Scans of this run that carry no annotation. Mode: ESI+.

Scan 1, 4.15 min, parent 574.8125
top: 574.812 | mid: 274.955, 525.299 | low: 127.090, 136.082, 173.132, 177.111, 215.147, 299.143, 313.665, 334.136, 397.842, 415.159, 474.790, 487.203, 526.618, 559.788, 568.903

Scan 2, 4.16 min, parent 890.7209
top: 279.136 | high: 120.075, 193.093, 196.954, 204.089, 281.151, 292.109, 499.919, 547.771, 731.708, 738.664, 762.227, 788.773 | mid: 244.128, 274.097, 636.246, 759.685, 760.711

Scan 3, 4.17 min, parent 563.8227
top: 351.711, 379.245, 397.250, 425.246 | high: 173.130, 197.124, 201.122, 302.173, 312.159, 313.157, 352.209, 370.891, 373.238, 379.240, 399.253, 401.226, 407.224, 542.015

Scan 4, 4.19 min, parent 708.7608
top: 342.204, 404.255 | high: 219.139, 220.153, 229.119, 299.217, 455.293, 485.759, 517.350, 540.815, 556.394, 619.870, 634.367, 650.740, 689.891, 690.902, 691.419, 706.424

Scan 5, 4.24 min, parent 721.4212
top: 477.240 | high: 233.170, 312.162, 313.167, 330.170, 449.260, 459.233, 564.332, 572.321, 590.325 | mid: 101.078, 120.082, 331.177, 380.229, 392.254, 575.296, 591.327, 613.847

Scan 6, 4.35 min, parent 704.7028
top: 199.180, 644.018 | high: 132.102, 227.183, 240.099, 247.091, 298.166, 394.178, 440.493, 483.236, 491.231, 546.807, 596.769, 609.717, 619.491, 631.801, 645.005, 702.399

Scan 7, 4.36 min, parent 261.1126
top: 200.926, 236.948 | high: 254.960 | mid: 102.955, 142.986, 144.987, 157.014, 162.948, 163.963, 181.988, 182.916, 186.927, 211.036, 218.937, 219.938, 232.955, 245.944, 256.959

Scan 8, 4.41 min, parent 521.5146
top: 442.487, 451.496, 498.500, 507.504 | high: 388.870, 396.172, 415.853, 428.323, 434.345, 448.452, 453.168, 456.828, 457.832, 480.471, 498.994, 508.010, 510.003, 516.591

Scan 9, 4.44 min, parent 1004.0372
top: 943.994 | high: 96.044, 144.061, 157.077, 186.083, 186.108, 204.092, 229.155, 274.096, 366.163, 495.191, 605.322, 826.129, 868.590, 871.584, 881.129, 945.005, 970.284

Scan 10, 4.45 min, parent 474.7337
top: 418.191, 418.691 | high: 270.980, 292.897, 319.369, 332.135, 346.664, 353.860, 376.872, 383.360, 386.202, 390.347, 401.195, 402.879, 411.901, 413.270, 444.730, 474.738

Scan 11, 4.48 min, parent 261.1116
top: 236.951 | high: 200.929, 218.938, 238.946, 254.956 | mid: 115.972, 128.986, 133.981, 134.979, 158.908, 180.916, 182.982, 194.912, 198.932, 219.938, 220.941, 230.882, 235.942

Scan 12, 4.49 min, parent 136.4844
top: 121.091 | high: 91.057, 97.957, 106.064, 108.065 | mid: 134.947 | low: 120.077

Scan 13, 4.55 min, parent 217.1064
top: 176.981, 199.997 | high: 97.986, 106.982, 132.008, 134.944, 138.955, 139.011, 143.994, 149.131, 152.956, 167.929, 170.967, 173.932, 176.936, 179.012, 201.946, 202.954

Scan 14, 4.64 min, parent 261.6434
top: 236.951, 254.959 | high: 180.948, 200.925, 218.939, 219.936 | mid: 119.022, 120.923, 143.999, 155.974, 184.075, 192.964, 198.963, 202.022, 217.932, 222.976, 226.943, 234.949

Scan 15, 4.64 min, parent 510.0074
top: 251.102, 312.918, 326.925, 330.407, 364.906, 388.892, 394.850, 404.366, 406.909, 425.227, 428.858, 432.332, 432.831, 464.559, 474.255, 489.125, 501.763, 507.499

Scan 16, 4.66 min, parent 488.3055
top: 488.306 | mid: 213.176, 295.194, 312.917, 326.911, 330.892, 335.188, 347.409, 352.936, 364.071, 367.161, 371.375, 372.888, 383.270, 407.795, 408.386, 436.513, 471.301

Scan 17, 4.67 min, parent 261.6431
top: 236.950 | high: 132.968, 194.924, 200.929, 201.957, 205.091, 218.938, 223.928, 224.975 | mid: 101.952, 161.981, 182.978, 199.965, 206.916, 215.013, 238.943, 252.947, 255.972

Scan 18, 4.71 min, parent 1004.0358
top: 943.990 | high: 204.089, 413.267, 904.630 | mid: 256.090, 272.065, 287.085, 568.234, 793.784, 890.185, 906.690, 908.615, 945.012, 945.070, 946.141, 949.498, 978.017, 987.319

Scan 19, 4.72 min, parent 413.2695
top: 310.923, 368.889 | high: 136.944, 189.014, 256.052, 278.215, 300.877, 301.170, 312.918, 316.854, 330.935, 331.805, 332.866, 334.866, 352.875, 369.882, 370.894, 388.285

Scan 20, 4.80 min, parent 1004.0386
top: 944.012 | mid: 120.080, 136.070, 152.069, 174.128, 181.095, 211.143, 237.111, 293.814, 731.267, 744.192, 839.655, 843.627, 891.628, 931.093, 944.999, 972.647, 985.938

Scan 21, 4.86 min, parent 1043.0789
top: 944.002 | high: 200.100, 217.099, 227.174, 274.097, 358.216, 366.155, 423.198, 452.232, 583.329, 651.401, 824.459, 855.176, 882.612, 887.645, 908.711, 944.046, 945.027

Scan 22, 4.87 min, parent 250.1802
top: 216.939, 234.944 | high: 134.941, 135.942, 145.937, 154.964, 164.920, 172.969, 173.935, 182.937, 185.908, 186.921, 200.958, 224.930, 229.909, 230.933, 231.945, 237.945

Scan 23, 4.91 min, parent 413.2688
top: 292.909, 316.858, 352.875 | high: 138.036, 184.075, 226.096, 261.878, 274.892, 278.903, 291.023, 334.861, 342.213, 359.875, 368.886, 369.892, 370.883, 373.884, 381.877

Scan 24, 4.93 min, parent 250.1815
top: 194.909, 216.946 | high: 123.062, 132.936, 158.928, 164.927, 167.939, 173.913, 173.934, 182.932, 191.940, 196.906, 196.951, 198.927, 200.948, 210.915, 212.934, 234.102

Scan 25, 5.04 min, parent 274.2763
top: 102.093, 106.086, 152.949, 257.276, 274.280 | high: 107.102, 158.928, 185.899, 204.989, 208.953, 216.943, 219.097, 228.238, 231.252, 238.919, 248.937, 256.265, 260.918

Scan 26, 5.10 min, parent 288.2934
top: 172.980, 194.915 | high: 170.923, 174.956, 195.911, 198.915, 198.939, 199.070, 199.912, 200.925, 218.937, 228.912, 243.922, 245.938, 254.919, 264.910, 268.875, 288.297

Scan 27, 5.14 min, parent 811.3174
top: 425.142 | mid: 426.147, 427.141 | low: 119.059, 294.186, 349.140, 403.758, 426.241, 428.148, 428.204, 443.237, 589.725, 614.908, 627.532, 677.273, 685.757, 692.916, 743.719

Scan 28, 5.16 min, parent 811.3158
top: 425.146 | high: 143.117, 185.073, 359.155, 389.184, 426.151, 580.799, 606.336, 627.213, 686.795 | mid: 141.147, 244.143, 412.936, 426.122, 494.992, 586.723, 604.871, 627.711

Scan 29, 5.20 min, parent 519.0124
top: 395.483, 424.483, 442.490 | high: 388.230, 394.823, 403.854, 405.840, 406.851, 423.509, 432.882, 433.806, 433.997, 438.403, 440.944, 447.357, 497.017, 498.510, 502.035

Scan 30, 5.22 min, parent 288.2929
top: 106.088 | high: 201.912 | mid: 114.950, 132.933, 134.012, 156.885, 174.896, 174.969, 188.924, 195.927, 219.923, 229.909, 235.926, 238.922, 251.926, 256.897, 270.930, 288.289

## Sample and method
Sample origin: Homo sapiens
MS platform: maXis
Extract: ethyl acetate then methanol
Method: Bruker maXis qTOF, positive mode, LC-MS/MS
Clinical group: cystic fibrosis
Material: sputum
Data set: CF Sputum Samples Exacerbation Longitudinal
